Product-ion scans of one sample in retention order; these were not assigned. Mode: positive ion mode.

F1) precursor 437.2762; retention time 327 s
# MAJOR, above 20% of base peak
204.177 / 267.210 / 276.199 / 335.191 / 339.233 / 353.203 / 355.267
# MODERATE, 5-20%
147.120 / 149.100 / 173.133 / 213.169 / 277.204 / 317.180 / 333.182 / 336.198 / 354.207 / 356.267 / 429.231

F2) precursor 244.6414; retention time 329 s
# MAJOR, above 20% of base peak
81.074 / 97.971 / 105.074 / 107.089 / 119.090 / 145.105 / 159.120 / 169.075 / 170.082 / 196.100 / 203.061 / 203.104 / 206.117 / 215.123 / 224.128 / 233.133
# MODERATE, 5-20%
91.059 / 93.075

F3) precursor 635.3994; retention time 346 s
# MAJOR, above 20% of base peak
563.378 / 635.399
# MODERATE, 5-20%
564.381
# MINOR, below 5%
246.041 / 536.235 / 565.383

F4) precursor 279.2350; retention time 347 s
# MAJOR, above 20% of base peak
81.075 / 91.058 / 93.074 / 95.090 / 105.074 / 107.088 / 119.091 / 121.106 / 130.051 / 133.106 / 135.122 / 147.121 / 170.082 / 177.090 / 197.105 / 225.137 / 257.110 / 271.125

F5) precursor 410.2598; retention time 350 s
# MAJOR, above 20% of base peak
121.105 / 133.105 / 145.105 / 147.120 / 159.120 / 201.167 / 215.184 / 309.260 / 337.258 / 355.267 / 357.280 / 392.253 / 401.254 / 401.756
# MODERATE, 5-20%
149.136 / 199.152 / 356.269 / 373.271

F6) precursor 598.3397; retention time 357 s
# MAJOR, above 20% of base peak
146.064 / 162.059 / 190.054 / 208.065 / 337.256 / 355.268 / 462.270
# MODERATE, 5-20%
126.027 / 147.066 / 191.056 / 199.152 / 319.245 / 338.260 / 356.271 / 463.271
# MINOR, below 5%
159.120 / 209.069 / 227.146

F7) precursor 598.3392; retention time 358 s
# MAJOR, above 20% of base peak
146.064 / 162.059 / 190.054 / 208.064 / 337.255 / 355.266 / 356.269 / 462.271
# MODERATE, 5-20%
126.026 / 147.068 / 163.062 / 191.059 / 209.068 / 213.166 / 227.149 / 319.245 / 338.257 / 463.274

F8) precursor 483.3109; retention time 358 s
# MAJOR, above 20% of base peak
335.193 / 353.202 / 483.310
# MODERATE, 5-20%
149.101 / 149.137 / 189.128 / 209.117 / 333.242 / 336.195 / 354.205 / 409.348 / 435.220 / 435.247 / 460.208 / 467.206 / 468.211 / 478.217 / 481.296

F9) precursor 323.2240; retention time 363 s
# MAJOR, above 20% of base peak
123.048
# MODERATE, 5-20%
124.053 / 137.064 / 163.078 / 277.219 / 305.214

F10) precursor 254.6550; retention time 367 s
# MAJOR, above 20% of base peak
81.076 / 91.059 / 93.076 / 105.075 / 107.089 / 109.106 / 119.089 / 121.105 / 130.051 / 144.066 / 147.122 / 149.137 / 170.083 / 171.090 / 177.090 / 203.063 / 217.078 / 225.136

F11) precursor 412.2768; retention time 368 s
# MAJOR, above 20% of base peak
357.282 / 358.285
# MODERATE, 5-20%
107.090 / 109.106 / 121.105 / 133.105 / 135.121 / 147.120 / 149.136 / 161.137 / 163.152 / 175.153 / 195.142 / 215.183 / 221.159 / 247.172 / 261.187 / 395.229

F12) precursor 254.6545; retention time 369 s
# MAJOR, above 20% of base peak
81.075 / 93.074 / 95.089 / 105.074 / 107.090 / 119.089 / 130.051 / 147.121 / 150.067 / 170.083 / 177.091 / 184.097 / 185.051 / 193.041 / 203.062 / 217.079 / 225.136 / 231.095

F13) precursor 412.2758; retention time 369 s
# MAJOR, above 20% of base peak
357.281 / 358.285
# MODERATE, 5-20%
95.090 / 107.090 / 109.105 / 121.105 / 133.104 / 135.121 / 147.121 / 149.137 / 159.120 / 161.136 / 163.152 / 215.183 / 221.157 / 247.171 / 275.203 / 395.228

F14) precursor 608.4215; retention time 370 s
# MAJOR, above 20% of base peak
357.281 / 358.285 / 449.259 / 467.269
# MODERATE, 5-20%
431.248 / 447.245 / 450.262 / 468.272
# MINOR, below 5%
215.184 / 247.173 / 339.271 / 432.253 / 465.257

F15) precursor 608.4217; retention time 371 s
# MAJOR, above 20% of base peak
357.281 / 358.285 / 449.259 / 467.270
# MODERATE, 5-20%
359.288 / 431.249 / 447.244 / 450.263 / 468.272
# MINOR, below 5%
195.143 / 215.183 / 247.169 / 261.188 / 339.270

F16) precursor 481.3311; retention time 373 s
# MAJOR, above 20% of base peak
306.282 / 481.332
# MODERATE, 5-20%
307.283 / 335.193 / 353.202 / 397.275 / 437.267 / 438.271 / 450.263
# MINOR, below 5%
149.099 / 201.169 / 313.215 / 336.191 / 414.245 / 432.252 / 435.250 / 449.256 / 468.275

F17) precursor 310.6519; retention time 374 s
# MAJOR, above 20% of base peak
202.020 / 220.030 / 230.016 / 238.042 / 240.058 / 248.026 / 266.037
# MODERATE, 5-20%
119.091 / 145.105 / 147.119 / 159.121 / 186.027 / 199.152 / 204.038 / 222.048 / 254.208 / 267.039 / 284.047

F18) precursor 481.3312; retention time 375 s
# MAJOR, above 20% of base peak
306.281 / 437.266 / 481.331
# MODERATE, 5-20%
307.285 / 335.193 / 353.202 / 397.272 / 432.253 / 450.265
# MINOR, below 5%
135.120 / 149.099 / 161.138 / 414.244 / 435.251 / 438.272 / 449.264 / 468.273 / 479.290

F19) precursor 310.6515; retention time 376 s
# MAJOR, above 20% of base peak
222.047 / 238.043 / 240.057 / 248.026 / 266.038
# MODERATE, 5-20%
105.074 / 107.089 / 145.105 / 147.120 / 157.105 / 159.123 / 161.138 / 202.020 / 204.036 / 220.031 / 230.013 / 267.040 / 284.047

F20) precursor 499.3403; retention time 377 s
# MAJOR, above 20% of base peak
461.293 / 497.314 / 499.341
# MODERATE, 5-20%
433.283 / 461.795 / 497.806
# MINOR, below 5%
195.006 / 496.306

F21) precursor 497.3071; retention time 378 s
# MAJOR, above 20% of base peak
461.295 / 495.309 / 497.313
# MODERATE, 5-20%
201.100 / 333.244 / 353.201 / 367.220 / 368.224 / 385.229 / 449.265 / 461.797 / 462.287 / 467.271
# MINOR, below 5%
327.188 / 335.190 / 337.247 / 357.278 / 397.268

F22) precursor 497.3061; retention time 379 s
# MAJOR, above 20% of base peak
367.216 / 461.296 / 495.312 / 497.309
# MODERATE, 5-20%
131.075 / 165.095 / 327.199 / 333.240 / 335.195 / 353.200 / 368.227 / 385.226 / 411.255 / 431.258 / 449.256 / 461.797 / 467.270 / 479.311

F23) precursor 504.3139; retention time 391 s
# MAJOR, above 20% of base peak
468.304 / 468.801 / 504.312
# MODERATE, 5-20%
131.074 / 431.245 / 433.285 / 447.247 / 449.260 / 469.306 / 469.812 / 501.365 / 502.357
# MINOR, below 5%
181.086 / 230.119 / 434.285 / 437.270 / 450.256 / 467.277

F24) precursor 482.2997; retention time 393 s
# MAJOR, above 20% of base peak
308.298 / 482.299
# MODERATE, 5-20%
131.076 / 145.108 / 149.101 / 201.103 / 230.124 / 309.303 / 437.266 / 446.291 / 446.788 / 447.280 / 463.280
# MINOR, below 5%
95.092 / 135.119 / 189.130 / 383.334 / 438.271

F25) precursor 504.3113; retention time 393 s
# MAJOR, above 20% of base peak
468.302 / 504.312
# MODERATE, 5-20%
131.076 / 181.083 / 201.099 / 468.799 / 469.306 / 501.357 / 502.365
# MINOR, below 5%
104.113 / 195.006 / 289.134 / 335.200 / 449.265

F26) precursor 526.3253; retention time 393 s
# MAJOR, above 20% of base peak
490.314 / 526.325
# MODERATE, 5-20%
131.073 / 142.030 / 490.815 / 491.313
# MINOR, below 5%
103.080 / 181.084 / 201.100 / 252.172 / 353.176 / 449.253 / 507.283 / 523.326

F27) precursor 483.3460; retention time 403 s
# MAJOR, above 20% of base peak
483.346
# MODERATE, 5-20%
481.294 / 481.331
# MINOR, below 5%
161.134 / 188.072 / 308.301 / 353.209

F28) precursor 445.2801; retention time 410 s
# MAJOR, above 20% of base peak
149.100 / 409.270 / 409.773 / 445.281
# MODERATE, 5-20%
133.106 / 147.118 / 151.078 / 154.080 / 161.136 / 165.092 / 175.115 / 175.155 / 180.077 / 189.130 / 194.107 / 201.100 / 410.272 / 425.343

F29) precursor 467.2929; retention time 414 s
# MAJOR, above 20% of base peak
465.300 / 467.291
# MODERATE, 5-20%
133.105 / 149.098 / 189.130 / 203.148 / 292.307
# MINOR, below 5%
107.087 / 147.122 / 159.120 / 355.219 / 438.289 / 465.260

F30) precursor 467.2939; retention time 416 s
# MAJOR, above 20% of base peak
467.293
# MODERATE, 5-20%
149.099 / 189.131 / 427.285 / 431.278 / 465.295

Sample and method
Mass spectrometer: impact
Sample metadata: run type: pooled QC; method: LC-MS C18 positive ESI, maXis Impact
Tags: Chagas, fecal, Trypanosoma cruzi
